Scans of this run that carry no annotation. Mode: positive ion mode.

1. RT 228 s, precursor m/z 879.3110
peak(459.133, 100);
peak(477.143, 30);
peak(239.023, 23);
peak(243.090, 20);
peak(241.075, 19);
peak(309.027, 19);
peak(223.028, 19);
peak(221.012, 16);
peak(327.039, 15);
peak(143.002, 13);
peak(56.965, 11);
peak(134.996, 11);
peak(225.080, 11);
peak(116.986, 11);
peak(98.975, 11);
peak(161.012, 10);
peak(879.312, 10);
peak(259.085, 8)

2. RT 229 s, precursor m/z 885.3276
peak(465.150, 100);
peak(297.034, 19);
peak(132.987, 16);
peak(279.024, 9);
peak(201.087, 9);
peak(62.982, 6);
peak(261.013, 5)

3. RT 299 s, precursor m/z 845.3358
peak(191.104, 100);
peak(279.120, 31);
peak(443.168, 23);
peak(111.005, 16);
peak(425.158, 16);
peak(845.337, 16);
peak(190.097, 16);
peak(207.099, 12);
peak(235.058, 10);
peak(135.042, 9);
peak(184.074, 6);
peak(175.109, 6);
peak(81.070, 5);
peak(257.042, 5);
peak(179.032, 5);
peak(209.115, 4);
peak(187.037, 4);
peak(313.068, 2)

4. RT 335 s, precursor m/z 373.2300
peak(373.233, 100);
peak(327.227, 82);
peak(90.977, 53)

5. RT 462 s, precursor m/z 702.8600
peak(226.952, 100);
peak(158.964, 56);
peak(90.977, 54);
peak(430.914, 31);
peak(362.927, 10);
peak(566.889, 6);
peak(498.902, 4);
peak(294.938, 3)

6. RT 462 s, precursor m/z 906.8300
peak(226.952, 100);
peak(158.964, 58);
peak(90.977, 46);
peak(362.927, 17);
peak(430.914, 6);
peak(294.938, 3);
peak(634.876, 3);
peak(498.901, 3);
peak(566.889, 2)

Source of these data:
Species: Methylobacter tundripaludum
Mass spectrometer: Q-Exactive
Preparation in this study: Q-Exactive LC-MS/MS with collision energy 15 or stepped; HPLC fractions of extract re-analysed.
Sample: method: stepped collision energy
Project: Methylobacter Natural Product Discovery
Accession: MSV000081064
